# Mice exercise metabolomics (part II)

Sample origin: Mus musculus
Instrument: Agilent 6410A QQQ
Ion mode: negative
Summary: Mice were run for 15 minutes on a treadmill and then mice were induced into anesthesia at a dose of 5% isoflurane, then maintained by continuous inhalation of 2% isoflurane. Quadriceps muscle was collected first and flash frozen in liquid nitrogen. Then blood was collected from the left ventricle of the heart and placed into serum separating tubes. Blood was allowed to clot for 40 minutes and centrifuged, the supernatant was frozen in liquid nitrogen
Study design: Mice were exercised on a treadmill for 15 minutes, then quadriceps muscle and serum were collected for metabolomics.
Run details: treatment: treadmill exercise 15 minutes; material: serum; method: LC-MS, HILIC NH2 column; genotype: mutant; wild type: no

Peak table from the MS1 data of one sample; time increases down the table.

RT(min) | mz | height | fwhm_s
7.17 | 188.106 | 7.9e2 | 17
7.18 | 172.959 | 3.0e3 | 39
7.18 | 193.055 | 2.5e3 | 195
7.18 | 241.218 | 1.1e3 | 71
7.18 | 326.031 | 9.4e2 | 17
7.20 | 237.092 | 1.7e3 | 27
7.20 | 744.953 | 9.6e2 | 48
7.20 | 644.959 | 9.2e2 | 47
7.20 | 267.222 | 8.2e2 | 6
7.23 | 283.264 | 3.9e3 | 105
7.23 | 305.049 | 2.3e3 | 47
7.25 | 154.947 | 1.6e3 | 93
7.25 | 149.060 | 1.6e3 | 11
7.25 | 172.099 | 1.5e3 | 9
7.25 | 250.038 | 1.0e3 | 12
7.25 | 327.025 | 9.9e2 | 12
7.25 | 138.022 | 8.5e2 | 31
7.25 | 145.093 | 8.0e2 | 7
7.27 | 238.029 | 9.6e2 | 9
7.28 | 139.985 | 3.9e3 | 18
7.28 | 170.080 | 9.5e2 | 6
7.30 | 258.921 | 1.0e3 | 21
7.32 | 194.907 | 1.5e3 | 50
7.32 | 227.199 | 1.4e3 | 10
7.32 | 304.055 | 1.2e3 | 18
7.32 | 840.538 | 9.3e2 | 66
7.32 | 330.919 | 8.2e2 | 16
7.32 | 281.249 | 8.0e2 | 18
7.33 | 232.925 | 1.5e3 | 44
7.33 | 188.103 | 1.1e3 | 13
7.33 | 284.268 | 1.0e3 | 57
7.35 | 280.984 | 8.8e2 | 13
7.37 | 131.071 | 3.2e3 | 11
7.37 | 180.990 | 1.2e3 | 78
7.38 | 330.080 | 1.1e3 | 35
7.40 | 141.018 | 1.7e3 | 66
7.40 | 256.237 | 1.4e3 | 12
7.40 | 482.119 | 1.1e3 | 42
7.40 | 148.043 | 1.0e3 | 10
7.40 | 383.119 | 1.0e3 | 46
7.40 | 211.065 | 8.9e2 | 27
7.40 | 164.039 | 8.0e2 | 7
7.42 | 208.934 | 3.5e3 | 50
7.42 | 597.097 | 1.5e3 | 74
7.43 | 171.102 | 2.3e3 | 23
7.43 | 182.066 | 1.3e3 | 11
7.43 | 286.912 | 1.0e3 | 44
7.45 | 171.135 | 1.8e3 | 10
7.47 | 377.084 | 9.5e2 | 23
7.47 | 227.140 | 9.1e2 | 24
7.48 | 278.152 | 3.7e3 | 12
7.48 | 172.958 | 2.7e3 | 28
7.48 | 329.093 | 1.1e3 | 9
7.48 | 599.092 | 1.0e3 | 21
7.48 | 161.046 | 9.2e2 | 43
7.48 | 383.124 | 8.5e2 | 9
7.48 | 258.919 | 8.5e2 | 13
7.50 | 280.152 | 1.3e3 | 9
7.50 | 250.042 | 8.9e2 | 17
7.52 | 157.123 | 2.9e3 | 48
7.52 | 171.139 | 1.8e3 | 43
7.52 | 210.931 | 1.7e3 | 24
7.52 | 280.149 | 1.4e3 | 15
7.52 | 194.053 | 1.3e3 | 13
7.52 | 160.840 | 8.9e2 | 8
7.52 | 240.023 | 8.7e2 | 20
7.53 | 271.086 | 1.1e3 | 22
7.53 | 330.976 | 8.0e2 | 21
7.55 | 176.045 | 2.0e3 | 34
7.55 | 279.156 | 8.8e2 | 15
7.55 | 159.079 | 8.3e2 | 14
7.57 | 390.163 | 1.3e3 | 16
7.57 | 276.050 | 1.2e3 | 41
7.57 | 514.283 | 1.1e3 | 13
7.57 | 327.018 | 9.0e2 | 11
7.58 | 238.026 | 2.2e3 | 22
7.58 | 188.103 | 1.5e3 | 18
7.58 | 256.236 | 1.4e3 | 48
7.58 | 177.041 | 1.1e3 | 31
7.58 | 254.002 | 1.0e3 | 15
7.58 | 329.232 | 9.0e2 | 32
7.60 | 330.084 | 1.1e3 | 18
7.60 | 347.089 | 9.4e2 | 30
7.62 | 263.054 | 1.9e3 | 44
7.62 | 163.040 | 1.8e3 | 20
7.62 | 148.039 | 8.8e2 | 32
7.62 | 341.031 | 8.7e2 | 24
7.63 | 339.035 | 1.5e3 | 40
7.63 | 391.285 | 1.4e3 | 15
7.63 | 262.062 | 1.2e3 | 41
7.63 | 280.983 | 1.2e3 | 9
7.65 | 225.061 | 1.4e3 | 15
7.65 | 288.066 | 1.1e3 | 42
7.65 | 327.024 | 8.3e2 | 9
7.67 | 982.019 | 2.8e3 | 265
7.67 | 274.052 | 2.4e3 | 42
7.67 | 274.175 | 2.0e3 | 6
7.67 | 236.092 | 1.7e3 | 11
7.67 | 184.097 | 9.1e2 | 23
7.67 | 388.131 | 8.5e2 | 9
7.68 | 345.090 | 2.1e3 | 50
7.68 | 130.992 | 1.4e3 | 8
7.68 | 177.043 | 8.7e2 | 17
7.70 | 189.110 | 1.6e3 | 11
7.70 | 130.062 | 1.2e3 | 13
7.70 | 199.170 | 1.1e3 | 58
7.72 | 203.104 | 1.2e3 | 21
7.72 | 235.180 | 1.1e3 | 25
7.72 | 347.091 | 8.0e2 | 11
7.73 | 197.809 | 1.9e3 | 36
7.73 | 243.124 | 1.5e3 | 14
7.73 | 258.921 | 7.9e2 | 22
7.75 | 256.237 | 1.4e3 | 12
7.75 | 227.204 | 1.4e3 | 4
7.75 | 288.072 | 9.3e2 | 11
7.75 | 326.029 | 9.0e2 | 14
7.75 | 331.099 | 8.6e2 | 8
7.75 | 341.035 | 8.1e2 | 9
7.77 | 192.067 | 2.8e3 | 13
7.77 | 182.051 | 1.4e3 | 13
7.78 | 316.063 | 1.1e3 | 37
7.78 | 795.483 | 1.1e3 | 20
7.80 | 202.109 | 1.7e3 | 16
7.80 | 330.972 | 9.5e2 | 10
7.80 | 434.128 | 8.9e2 | 15
7.80 | 284.266 | 8.5e2 | 32
7.82 | 183.964 | 2.5e3 | 9
7.82 | 204.067 | 1.4e3 | 11
7.82 | 417.074 | 1.3e3 | 24
7.82 | 189.092 | 1.0e3 | 8
7.82 | 775.171 | 9.6e2 | 14
7.82 | 223.076 | 8.8e2 | 15
7.83 | 629.185 | 3.0e3 | 9
7.83 | 418.002 | 1.8e3 | 13
7.83 | 433.974 | 1.0e3 | 12
7.83 | 227.201 | 9.6e2 | 7
7.85 | 336.079 | 1.2e3 | 16
7.87 | 793.046 | 1.3e3 | 12
7.87 | 130.994 | 1.1e3 | 26
7.88 | 543.015 | 2.1e3 | 11
7.88 | 558.989 | 1.8e3 | 11
7.88 | 199.806 | 7.9e2 | 29
7.90 | 795.475 | 1.2e3 | 16
7.90 | 809.019 | 9.8e2 | 11
7.92 | 143.108 | 1.9e3 | 35
7.92 | 396.017 | 1.9e3 | 10
7.92 | 662.021 | 1.4e3 | 21
7.92 | 918.058 | 1.1e3 | 13
7.93 | 537.006 | 3.8e3 | 20
7.93 | 396.021 | 1.3e3 | 20
7.93 | 1043.074 | 9.2e2 | 13
7.93 | 164.004 | 8.9e2 | 14
7.95 | 789.033 | 1.2e3 | 17
7.95 | 784.485 | 1.2e3 | 23
7.97 | 773.054 | 3.8e3 | 6
7.97 | 1040.043 | 2.0e3 | 59
7.97 | 136.892 | 1.2e3 | 23
7.97 | 795.983 | 1.1e3 | 20
7.97 | 1031.978 | 8.0e2 | 49
7.98 | 898.075 | 3.7e3 | 21
7.98 | 897.078 | 2.5e3 | 22
7.98 | 753.186 | 9.8e2 | 7
7.98 | 1024.089 | 9.6e2 | 21
8.00 | 1022.093 | 2.1e3 | 24
8.00 | 914.047 | 1.3e3 | 16
8.00 | 785.489 | 1.3e3 | 24
8.02 | 787.034 | 2.7e3 | 25
8.02 | 1003.215 | 1.7e3 | 10
8.02 | 1074.605 | 8.6e2 | 39
8.02 | 122.976 | 8.5e2 | 23
8.02 | 1149.107 | 8.1e2 | 45
8.03 | 1198.619 | 3.1e3 | 37
8.03 | 1004.107 | 1.1e3 | 5
8.03 | 899.072 | 1.1e3 | 16
8.03 | 913.052 | 7.9e2 | 22
8.07 | 880.072 | 1.0e3 | 9
8.07 | 785.994 | 8.6e2 | 20
8.08 | 1148.104 | 2.3e3 | 46
8.08 | 1135.114 | 2.1e3 | 41
8.08 | 228.161 | 1.8e3 | 11
8.12 | 880.082 | 1.5e3 | 29
8.15 | 879.091 | 2.5e3 | 31
8.15 | 758.470 | 1.7e3 | 22
8.15 | 754.079 | 1.7e3 | 30
8.15 | 118.054 | 1.1e3 | 11
8.15 | 1001.613 | 9.0e2 | 12
8.17 | 939.095 | 1.2e3 | 14
8.18 | 376.033 | 3.4e3 | 36
8.18 | 1199.119 | 1.7e3 | 38
8.18 | 1073.109 | 1.2e3 | 18
8.18 | 1128.616 | 1.0e3 | 23
8.18 | 1164.077 | 9.6e2 | 48
8.18 | 1191.140 | 9.2e2 | 30
8.20 | 628.060 | 3.1e3 | 33
8.20 | 106.981 | 1.3e3 | 22
8.22 | 759.476 | 2.9e3 | 18
8.22 | 773.995 | 1.8e3 | 8
8.23 | 875.592 | 3.1e3 | 24
8.25 | 253.018 | 1.3e3 | 19
8.25 | 1130.119 | 1.3e3 | 31
8.27 | 1129.124 | 2.4e3 | 28
8.27 | 1128.636 | 9.7e2 | 16
8.27 | 208.073 | 8.2e2 | 16
8.27 | 1025.090 | 8.2e2 | 49
8.28 | 1190.131 | 3.0e3 | 27
8.28 | 939.601 | 9.8e2 | 30
8.30 | 1190.625 | 1.8e3 | 7
8.30 | 746.470 | 1.6e3 | 14
8.32 | 999.609 | 3.4e3 | 25
8.32 | 121.030 | 1.7e3 | 12
8.32 | 1190.636 | 1.6e3 | 30
8.32 | 129.090 | 9.1e2 | 16
8.33 | 81.956 | 8.3e2 | 22
8.33 | 733.462 | 7.8e2 | 14
8.35 | 938.599 | 2.9e3 | 27
8.35 | 1127.624 | 2.5e3 | 29
8.35 | 128.007 | 1.4e3 | 23
8.37 | 190.055 | 1.4e3 | 9
8.40 | 876.590 | 1.2e3 | 4
8.40 | 748.724 | 8.4e2 | 21
8.42 | 1072.605 | 1.6e3 | 41
8.43 | 173.117 | 2.6e3 | 9
8.43 | 1197.622 | 2.4e3 | 37
8.43 | 178.050 | 9.3e2 | 4
8.43 | 1074.104 | 9.2e2 | 39
8.45 | 206.010 | 9.4e2 | 42
8.47 | 1003.209 | 2.1e3 | 11
8.47 | 1147.108 | 2.1e3 | 46
8.47 | 1039.060 | 9.2e2 | 18
8.48 | 1023.089 | 2.9e3 | 48
8.48 | 1037.067 | 1.8e3 | 23
8.48 | 1198.122 | 1.7e3 | 40
8.48 | 806.988 | 8.0e2 | 104
8.50 | 119.976 | 1.7e3 | 35
8.52 | 1162.080 | 1.4e3 | 47
8.52 | 288.976 | 8.5e2 | 9
8.52 | 214.145 | 8.3e2 | 10
8.53 | 285.099 | 2.5e3 | 7
8.53 | 912.051 | 2.5e3 | 21
8.53 | 630.176 | 2.0e3 | 23
8.53 | 721.461 | 1.8e3 | 17
8.53 | 168.015 | 9.9e2 | 9
8.55 | 773.051 | 3.4e3 | 21
8.55 | 762.498 | 2.5e3 | 33
8.57 | 136.891 | 1.0e3 | 19
8.57 | 292.056 | 8.1e2 | 6
8.58 | 143.108 | 1.3e3 | 22
8.58 | 1043.074 | 8.2e2 | 25
8.58 | 259.129 | 7.8e2 | 6
8.60 | 662.021 | 1.5e3 | 24
8.60 | 256.235 | 1.1e3 | 11
8.60 | 918.059 | 1.0e3 | 24
8.60 | 774.045 | 8.1e2 | 14
8.60 | 1024.094 | 7.8e2 | 17
8.62 | 750.497 | 3.5e3 | 35
8.62 | 772.056 | 2.4e3 | 25
8.62 | 299.103 | 1.8e3 | 27
8.62 | 396.018 | 1.5e3 | 19
8.62 | 288.975 | 1.1e3 | 11
8.62 | 539.005 | 1.1e3 | 28
8.62 | 180.990 | 9.4e2 | 26
8.63 | 523.031 | 2.8e3 | 27
8.63 | 141.017 | 1.2e3 | 18
8.65 | 539.138 | 2.1e3 | 24
8.65 | 230.985 | 1.2e3 | 23
8.65 | 773.484 | 1.2e3 | 6
8.65 | 280.983 | 1.0e3 | 20
8.65 | 183.961 | 9.6e2 | 10
8.65 | 144.062 | 9.3e2 | 9
8.65 | 541.134 | 8.9e2 | 17
8.67 | 273.001 | 2.6e3 | 17
8.67 | 722.470 | 2.3e3 | 23
8.67 | 195.810 | 1.5e3 | 22
8.67 | 74.025 | 1.1e3 | 22
8.67 | 129.090 | 8.3e2 | 17
8.67 | 265.147 | 7.9e2 | 14
8.68 | 279.232 | 1.1e3 | 12
8.68 | 198.025 | 1.1e3 | 11
8.68 | 172.957 | 9.3e2 | 13
8.68 | 763.505 | 8.4e2 | 25
8.70 | 197.807 | 1.8e3 | 14
8.70 | 227.202 | 1.1e3 | 44
8.72 | 176.044 | 1.3e3 | 6
8.72 | 199.804 | 8.8e2 | 25
8.72 | 164.000 | 8.1e2 | 20
8.72 | 647.050 | 8.0e2 | 31
8.73 | 247.041 | 2.5e3 | 10
8.73 | 793.045 | 1.6e3 | 21
8.73 | 809.020 | 9.6e2 | 18
8.73 | 725.999 | 8.3e2 | 7
8.75 | 235.180 | 7.9e2 | 23
8.77 | 164.005 | 8.6e2 | 14
8.78 | 251.024 | 3.6e3 | 4
8.80 | 543.017 | 2.0e3 | 17
8.80 | 143.113 | 1.2e3 | 4
8.80 | 279.239 | 1.2e3 | 5
8.80 | 709.461 | 8.6e2 | 26
8.80 | 171.001 | 8.2e2 | 5
8.80 | 136.897 | 8.0e2 | 4
8.82 | 247.046 | 3.3e3 | 4
8.82 | 134.899 | 2.2e3 | 7
8.82 | 558.990 | 1.4e3 | 23
8.82 | 172.962 | 9.7e2 | 6
8.83 | 197.813 | 1.2e3 | 7
8.85 | 313.122 | 1.2e3 | 9
8.88 | 735.477 | 3.3e3 | 14
8.88 | 279.234 | 1.0e3 | 17
8.88 | 295.132 | 8.8e2 | 16
8.88 | 227.069 | 8.3e2 | 8
8.90 | 256.238 | 1.3e3 | 21
8.92 | 283.268 | 2.8e3 | 13
8.92 | 418.001 | 1.9e3 | 12
8.92 | 109.042 | 1.8e3 | 13
8.92 | 147.068 | 1.5e3 | 8
8.92 | 227.202 | 1.1e3 | 19
8.92 | 125.095 | 1.1e3 | 12
8.92 | 751.503 | 1.0e3 | 43
8.93 | 152.003 | 2.3e3 | 15
8.93 | 273.088 | 7.9e2 | 16
8.95 | 197.808 | 2.0e3 | 8
8.95 | 147.066 | 1.9e3 | 13
8.95 | 218.996 | 9.4e2 | 12
8.97 | 157.124 | 2.8e3 | 70
8.97 | 167.046 | 1.9e3 | 6
8.97 | 751.001 | 1.3e3 | 20
8.97 | 308.036 | 1.1e3 | 10
8.97 | 129.092 | 7.9e2 | 33
8.98 | 176.046 | 1.7e3 | 50
9.00 | 159.104 | 2.5e3 | 18
9.00 | 183.964 | 2.0e3 | 31
9.00 | 272.087 | 1.2e3 | 9
9.03 | 187.100 | 2.3e3 | 23
9.03 | 967.002 | 1.9e3 | 62
9.03 | 205.020 | 1.6e3 | 14
9.03 | 299.108 | 1.3e3 | 19
9.03 | 130.992 | 1.2e3 | 10
9.03 | 350.019 | 8.1e2 | 23
9.03 | 235.180 | 8.1e2 | 17
9.07 | 297.112 | 2.8e3 | 21
9.07 | 193.054 | 2.0e3 | 21
9.08 | 346.119 | 2.2e3 | 27
9.08 | 697.964 | 1.7e3 | 22
9.08 | 997.015 | 1.2e3 | 67
9.08 | 199.804 | 8.9e2 | 16
9.12 | 59.015 | 1.3e3 | 47
9.12 | 330.977 | 1.0e3 | 16
9.12 | 284.268 | 7.8e2 | 53
9.13 | 739.003 | 2.7e3 | 32
9.13 | 143.109 | 1.6e3 | 23
9.13 | 154.948 | 9.7e2 | 14
9.15 | 697.463 | 1.8e3 | 29
9.15 | 230.987 | 1.4e3 | 48
9.15 | 208.073 | 1.1e3 | 27
9.17 | 197.806 | 1.9e3 | 11
9.20 | 280.984 | 1.2e3 | 42
9.20 | 345.092 | 1.1e3 | 14
9.22 | 130.994 | 1.4e3 | 37
9.22 | 187.102 | 1.2e3 | 16
9.22 | 180.992 | 1.1e3 | 62
9.23 | 712.484 | 3.9e3 | 33
9.23 | 698.469 | 2.1e3 | 28
9.23 | 141.018 | 2.0e3 | 68
9.23 | 154.950 | 9.6e2 | 7
9.25 | 152.001 | 8.9e2 | 15
9.27 | 168.034 | 1.1e3 | 18
9.28 | 727.000 | 1.7e3 | 37
9.33 | 983.004 | 1.1e3 | 9
9.35 | 223.041 | 1.1e3 | 9
9.35 | 199.171 | 9.7e2 | 47
9.37 | 208.071 | 1.5e3 | 20
9.37 | 321.131 | 1.0e3 | 23
9.37 | 161.993 | 8.2e2 | 8
9.38 | 713.491 | 1.9e3 | 33
9.38 | 152.003 | 8.5e2 | 15
9.38 | 160.842 | 7.9e2 | 17
9.40 | 616.361 | 1.2e3 | 11
9.40 | 699.476 | 1.1e3 | 23
9.43 | 227.201 | 1.1e3 | 30
9.43 | 735.472 | 8.7e2 | 10
9.43 | 124.110 | 8.1e2 | 18
9.45 | 195.042 | 1.7e3 | 28
9.45 | 325.024 | 1.6e3 | 14
9.45 | 325.106 | 9.9e2 | 24
9.47 | 248.044 | 3.3e3 | 30
9.47 | 134.895 | 3.1e3 | 46
9.47 | 617.367 | 1.2e3 | 9
9.48 | 271.159 | 9.6e2 | 14
9.50 | 339.035 | 1.8e3 | 27
9.50 | 332.076 | 1.0e3 | 14
9.50 | 750.498 | 8.9e2 | 24
9.52 | 171.139 | 1.7e3 | 34
9.52 | 182.009 | 1.3e3 | 13
9.52 | 265.148 | 1.1e3 | 31
9.53 | 263.055 | 2.7e3 | 30
9.53 | 193.057 | 1.2e3 | 7
9.53 | 288.071 | 1.0e3 | 12
9.53 | 698.964 | 8.3e2 | 11
9.53 | 423.099 | 7.9e2 | 7
9.55 | 136.892 | 1.4e3 | 32
9.55 | 388.131 | 1.0e3 | 28
